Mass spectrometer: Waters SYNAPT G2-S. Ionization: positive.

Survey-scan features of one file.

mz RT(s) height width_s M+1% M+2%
287.9171 26 6.1e2 16 - -
170.9796 26 2.2e2 32 - -
180.8917 26 1.2e2 16 - -
158.0932 42 8.0e2 21 - -
116.0710 42 5.6e2 33 - -
130.0499 46 1.0e3 12 - -
181.0091 51 1.0e3 13 - -
130.0862 51 8.8e2 20 - -
171.1489 51 7.6e2 56 - -
349.8992 54 8.3e2 20 - -
148.9326 54 8.2e2 15 - -
254.8228 54 7.5e2 16 - -
149.0190 59 2.1e3 12 - -
130.9667 59 1.6e3 15 - -
112.9559 59 1.4e3 12 - -
177.9924 59 1.3e3 20 - -
190.9338 59 1.3e3 15 - -
175.9760 59 1.2e3 16 - -
133.9663 59 1.1e3 15 - -
205.9870 59 1.0e3 20 - -
189.0066 59 9.5e2 20 - -
173.0113 59 8.6e2 20 - -
161.9613 59 7.9e2 15 - -
219.0165 59 6.2e2 28 - -
115.9563 59 5.5e2 20 - -
203.9717 59 5.5e2 20 - -
143.0019 59 5.0e2 25 - -
268.9464 59 3.2e2 23 - -
117.9588 59 2.1e2 28 - -
133.0859 62 2.0e3 16 - -
154.9667 62 2.0e3 16 - -
113.9400 62 1.7e3 16 - -
185.9610 62 1.2e3 16 - -
197.9617 62 1.2e3 16 - -
157.9664 62 9.8e2 16 - -
173.9606 62 9.4e2 20 - -
143.0731 62 8.8e2 16 - -
110.9754 62 8.3e2 28 - -
158.9965 62 8.2e2 20 - -
115.0544 62 8.2e2 16 - -
114.0915 62 8.1e2 23 - -
126.9481 62 7.8e2 16 - -
132.1021 62 7.6e2 20 - -
117.0577 62 6.1e2 16 - -
169.9665 62 6.1e2 25 - -
143.9501 62 5.8e2 20 - -
167.9735 62 5.7e2 16 - -
142.0653 62 5.5e2 25 - -
139.9552 62 5.4e2 20 - -
205.0015 62 5.2e2 16 - -
155.9723 62 4.9e2 25 - -
272.9648 62 4.7e2 20 - -
254.9937 62 4.1e2 20 - -
234.9883 62 4.1e2 20 - -
170.0125 62 2.9e2 15 - -
170.9948 62 2.8e2 20 - -
211.9763 62 2.5e2 40 - -
133.9276 66 1.6e3 20 - -
174.9914 66 8.7e2 20 - -
246.1684 66 8.0e2 12 - -
265.0221 66 7.8e2 20 - -
195.0617 66 4.6e2 16 - -
144.9814 66 3.8e2 33 - -
135.9263 66 3.8e2 36 - -
185.8832 66 3.5e2 20 - -
253.9545 66 3.1e2 25 - -
144.9584 66 3.1e2 32 - -
174.1271 66 2.5e2 59 - -
210.9464 66 2.1e2 23 - -
244.9012 66 1.5e2 36 - -
111.9845 71 1.9e3 31 - -
128.9860 71 1.7e3 32 - -
195.0361 71 1.2e3 20 - -
156.9745 71 8.5e2 40 - -
112.9682 71 5.6e2 36 - -
381.0798 71 5.5e2 117 - -
139.0081 71 5.1e2 16 - -
155.9869 71 2.3e2 64 - -
155.9950 71 1.8e2 33 - -
156.9945 71 1.7e2 33 - -
225.1091 74 1.4e3 28 - -
100.9325 74 1.1e3 36 - -
156.0089 74 1.1e3 36 - -
115.9656 74 1.1e3 33 - -
223.0937 74 1.0e3 20 - -
270.0208 74 7.7e2 33 - -
211.9423 74 7.1e2 25 - -
100.9912 74 7.0e2 32 - -
193.9300 74 6.7e2 41 - -
118.9425 74 6.3e2 25 - -
239.9370 74 6.2e2 16 - -
189.9462 74 3.9e2 56 - -
216.9405 74 3.6e2 41 - -
227.9729 74 3.4e2 16 - -
201.8884 74 2.6e2 16 - -
131.9871 74 2.5e2 44 - -
144.9924 74 2.3e2 49 - -
202.8923 74 2.0e2 28 - -
190.9461 74 1.3e2 28 - -
130.9791 79 1.6e3 33 - -
116.9744 79 8.0e2 64 - -
160.9642 79 6.7e2 44 - -
112.9889 79 5.8e2 20 - -
125.9858 79 5.4e2 48 - -
365.1091 79 5.3e2 23 - -
137.9638 79 4.8e2 96 - -
101.9648 79 4.7e2 44 - -
114.9598 79 3.7e2 28 - -
228.8898 79 3.5e2 23 - -
261.9434 79 3.4e2 23 - -
312.8412 79 2.9e2 33 - -
160.9913 79 2.8e2 25 - -
328.9686 79 2.6e2 36 - -
132.9035 79 2.2e2 44 - -
159.9689 79 2.1e2 56 - -
172.8623 79 2.0e2 48 - -
140.0683 82 2.1e3 366 10 -
113.9764 82 1.9e3 59 - -
269.9126 82 1.0e3 36 - -
173.9303 82 9.2e2 64 - -
156.0231 82 7.5e2 40 - -
218.8672 82 6.7e2 52 - -
138.9636 82 6.0e2 44 - -
251.9076 82 6.0e2 20 - -
134.9425 82 4.9e2 28 - -
127.9800 82 4.4e2 68 - -
230.8983 82 4.1e2 23 - -
252.0108 82 3.9e2 20 - -
174.0089 82 3.3e2 53 - -
135.9457 82 3.3e2 33 - -
277.9156 82 2.2e2 28 - -
235.9454 82 2.1e2 31 - -
216.8724 82 1.8e2 28 - -
425.8333 82 1.7e2 28 - -
229.8989 87 1.7e3 40 - -
150.9144 87 1.3e3 48 - -
269.9161 87 1.0e3 31 - -
111.9683 87 8.3e2 96 - -
357.8410 87 4.5e2 64 - -
142.9794 87 3.8e2 36 - -
273.8875 87 3.7e2 48 - -
193.1317 87 3.4e2 31 - -
288.9161 87 3.2e2 36 - -
285.9452 87 2.8e2 33 - -
175.0353 87 2.3e2 28 - -
221.0750 87 1.7e2 36 - -
329.9875 87 1.5e2 41 - -
279.8640 90 9.0e2 28 - -
114.9651 90 8.2e2 64 - -
208.9562 90 7.6e2 31 - -
210.9641 90 4.3e2 49 - -
178.9092 90 4.1e2 61 - -
411.7556 90 3.4e2 41 - -
156.9615 90 3.2e2 56 - -
234.9504 90 3.1e2 36 - -
180.8927 90 2.3e2 56 - -
259.8927 90 1.4e2 36 - -
196.8868 90 1.3e2 28 - -
237.9583 94 5.3e2 51 - -
168.9247 94 4.5e2 52 - -
230.8884 94 4.1e2 40 - -
250.9889 94 3.9e2 36 - -
136.9313 94 3.9e2 96 - -
153.0075 94 3.9e2 56 - -
207.9696 94 3.3e2 36 - -
328.9634 94 3.1e2 25 - -
278.9840 94 2.9e2 43 - -
339.9209 94 2.3e2 36 - -
185.9889 94 2.1e2 36 - -
375.8510 94 1.7e2 56 - -
169.9303 94 1.5e2 31 - -
219.9359 99 7.9e2 56 - -
301.0737 99 5.1e2 36 - -
274.8623 99 3.6e2 28 - -
228.8953 99 2.9e2 36 - -
149.0232 99 2.4e2 64 - -
172.0386 99 2.2e2 28 - -
348.8888 99 1.9e2 48 - -
270.9089 102 8.2e2 33 - -
136.0622 102 7.4e2 20 - -
228.8869 102 3.9e2 12 - -
193.9389 102 3.8e2 36 - -
143.9808 102 2.9e2 68 - -
402.8102 102 1.5e2 31 - -
329.8451 102 1.4e2 28 - -
174.9304 102 1.2e2 24 - -
170.9780 102 1.1e2 21 - -
269.9081 107 9.5e2 56 - -
139.9631 107 6.8e2 52 - -
285.8835 107 2.9e2 48 - -
160.9675 107 2.6e2 33 - -
367.8269 107 2.4e2 84 - -
280.0958 107 2.1e2 35 - -
217.8922 107 1.6e2 56 - -
194.1176 110 1.9e3 48 10 -
327.2005 110 1.1e3 20 - -
241.8828 110 5.1e2 84 - -
269.9205 110 4.4e2 28 - -
262.8549 110 4.0e2 43 - -
357.8353 110 2.9e2 24 - -
166.0858 115 1.3e3 15 - -
103.0546 115 1.1e3 12 - -
253.9890 115 4.5e2 20 - -
267.1350 115 2.3e2 61 - -
149.9527 115 1.9e2 56 - -
131.9735 115 1.5e2 20 - -
189.0435 118 1.1e3 15 - -
115.9790 118 3.2e2 20 - -
185.9841 118 3.2e2 68 - -
202.8955 118 2.3e2 40 - -
213.1092 122 1.8e3 20 - -
201.0728 122 1.5e3 15 - -
409.1817 122 1.3e3 28 - -
388.2522 122 9.0e2 15 - -
205.0895 122 8.6e2 20 - -
258.8841 122 1.7e2 76 - -
130.0870 122 1.2e2 36 - -
251.1237 126 4.4e2 20 - -
234.8628 126 2.5e2 48 - -
182.9616 126 2.1e2 31 - -
210.9441 126 1.3e2 28 - -
116.9684 130 1.6e3 16 - -
459.2776 130 1.2e3 12 - -
363.1984 130 1.1e3 31 - -
476.3055 130 9.6e2 12 - -
432.2803 130 6.1e2 31 - -
245.1337 130 4.5e2 28 - -
195.0990 130 4.2e2 31 - -
239.0907 130 3.7e2 20 - -
125.9730 130 2.1e2 96 - -
124.0874 130 2.1e2 28 - -
171.0995 135 9.9e2 32 - -
133.0861 135 9.3e2 33 - -
177.1119 135 7.4e2 44 - -
197.9099 135 7.0e2 12 - -
209.9443 135 6.0e2 64 - -
247.8918 135 5.2e2 36 - -
287.9183 135 4.8e2 28 - -
231.1210 135 4.7e2 21 - -
221.1630 135 2.9e2 20 - -
229.1051 135 1.8e2 32 - -
206.9479 135 1.7e2 20 - -
114.0912 138 7.3e2 23 - -
267.1191 138 7.0e2 44 - -
377.2138 138 6.5e2 28 - -
253.1039 138 6.0e2 15 - -
159.9562 138 3.4e2 41 - -
207.9842 138 3.4e2 59 - -
310.9368 138 2.9e2 79 - -
413.2643 143 2.1e3 378 - -
223.0930 143 1.5e3 15 - -
257.0996 143 1.1e3 20 - -
385.8386 143 3.9e2 28 - -
192.9276 143 3.6e2 32 - -
220.9336 143 2.9e2 107 - -
211.1443 146 1.9e3 16 - -
415.2526 146 1.7e3 12 - -
197.9127 146 5.0e2 23 - -
179.9903 146 4.6e2 152 - -
213.8883 146 4.1e2 145 - -
135.9916 146 4.0e2 64 - -
331.8814 146 3.1e2 89 - -
219.8984 146 2.8e2 44 - -
149.9274 146 2.4e2 219 - -
296.9054 146 2.2e2 25 - -
158.0028 146 1.4e2 56 - -
227.0882 150 1.3e3 40 - -
196.9122 150 9.6e2 184 - -
258.0183 150 5.3e2 36 - -
187.0965 150 4.6e2 16 - -
653.8383 150 3.8e2 28 - -
109.9692 150 3.4e2 28 - -
199.0941 150 3.3e2 48 - -
227.1260 150 3.3e2 28 - -
144.9926 150 2.2e2 76 - -
459.2770 155 2.0e3 12 - -
285.1297 155 1.2e3 36 - -
123.0804 155 1.2e3 16 - -
483.2662 155 1.0e3 20 - -
231.0597 155 7.5e2 20 - -
240.0066 155 7.4e2 16 - -
251.1253 155 6.9e2 48 - -
335.9947 155 6.7e2 28 - -
780.5840 155 5.6e2 28 - -
272.0319 155 3.7e2 28 - -
650.8165 155 3.3e2 28 - -
286.0121 155 3.2e2 40 - -
818.3987 155 3.0e2 40 - -
116.9626 155 1.5e2 51 - -
220.1115 158 6.9e2 99 - -
251.9013 158 4.8e2 76 - -
780.7904 158 3.4e2 48 - -
237.9340 158 3.3e2 56 - -
174.1279 158 2.4e2 25 - -
181.9854 158 2.0e2 44 - -
145.9538 158 1.6e2 36 - -
185.1151 158 1.3e2 23 - -
140.9917 163 3.4e2 84 - -
653.6606 166 1.9e3 16 - -
653.8259 166 1.1e3 16 - -
653.9966 166 1.0e3 13 - -
784.7921 166 7.2e2 28 - -
784.1853 166 6.6e2 16 - -
135.9928 166 5.9e2 59 - -
784.5897 166 5.8e2 40 - -
327.0733 166 3.8e2 16 - -
363.8619 166 2.9e2 16 - -
169.9327 166 2.8e2 59 - -
249.1111 166 2.3e2 53 - -
100.5103 166 2.0e2 36 - -
231.9607 166 2.0e2 28 - -
226.1581 166 1.5e2 48 - -
303.8839 166 1.4e2 20 - -
189.9354 171 3.3e2 41 - -
295.1503 171 3.3e2 71 - -
216.9408 171 2.0e2 59 - -
132.9545 171 1.8e2 28 - -
297.8763 171 1.6e2 43 - -
269.9106 174 1.4e3 124 - -
253.1033 174 5.7e2 25 - -
303.1759 174 4.9e2 31 - -
207.1001 174 4.3e2 89 - -
143.9593 174 4.2e2 44 - -
265.1405 174 3.6e2 33 - -
307.1503 174 3.4e2 49 - -
110.9612 174 3.2e2 84 - -
158.1177 174 3.1e2 28 - -
209.1149 174 2.6e2 25 - -
218.1097 174 2.4e2 51 - -
317.8531 174 2.0e2 68 - -
166.0841 174 1.7e2 28 - -
185.8849 178 3.3e2 56 - -
219.9277 178 3.1e2 43 - -
243.9012 178 2.5e2 28 - -
141.0716 178 2.5e2 53 - -
479.2796 178 2.4e2 20 - -
292.8546 178 2.2e2 25 - -
317.1554 178 2.1e2 33 - -
221.1642 178 1.7e2 28 - -
141.9723 178 1.5e2 20 - -
260.1844 182 1.8e3 12 - -
755.3648 182 1.4e3 31 55 -
246.8909 182 3.9e2 43 - -
255.8783 182 3.2e2 124 - -
206.9477 182 3.2e2 28 - -
127.9786 182 2.5e2 143 - -
210.9408 182 2.4e2 36 - -
104.0092 182 2.3e2 44 - -
407.8229 182 2.1e2 41 - -
201.1119 186 1.0e3 25 - -
755.1125 186 7.0e2 25 28 -
205.0831 186 4.0e2 28 - -
263.9037 186 3.6e2 212 - -
125.0599 186 3.1e2 23 - -
177.1280 186 2.5e2 120 - -
214.9140 186 2.4e2 41 - -
280.0950 186 1.6e2 31 - -
273.1667 191 2.0e3 25 - -
117.9350 191 1.7e3 265 - -
188.9373 191 7.0e2 175 - -
243.1203 191 6.4e2 25 - -
214.9171 191 5.2e2 232 - -
347.2033 191 3.9e2 49 - -
215.1238 191 2.9e2 21 - -
139.9624 191 2.4e2 80 - -
115.9802 191 2.0e2 36 - -
120.0800 191 1.9e2 25 - -
236.1674 191 1.6e2 36 - -
238.9376 191 1.6e2 53 - -
191.9323 194 1.1e3 20 - -
111.9688 194 7.3e2 199 - -
266.9132 194 5.6e2 105 - -
214.9193 194 4.6e2 53 - -
243.1192 194 4.6e2 48 - -
247.8890 194 4.5e2 40 - -
193.1315 194 3.5e2 31 - -
174.1282 194 2.6e2 69 - -
116.9714 194 2.4e2 25 - -
140.9958 194 2.4e2 43 - -
169.9301 194 1.7e2 21 - -
229.1402 199 2.0e3 48 - -
197.9160 199 6.6e2 53 - -
166.9586 199 5.0e2 160 - -
445.8032 199 2.6e2 61 - -
311.8353 199 1.7e2 76 - -
215.8865 202 3.0e2 23 - -
119.0899 202 2.4e2 68 - -
258.8878 202 2.4e2 64 - -
105.9538 202 2.1e2 84 - -
228.8875 202 2.0e2 56 - -
169.9141 202 2.0e2 52 - -
756.1120 202 1.8e2 36 - -
166.9334 202 1.5e2 40 - -
263.0845 206 6.4e2 41 - -
156.0428 206 6.1e2 31 - -
301.0741 206 5.5e2 40 - -
135.0440 206 5.1e2 41 - -
271.1502 206 4.4e2 28 - -
103.9558 206 4.3e2 123 - -
309.1673 206 3.5e2 84 - -
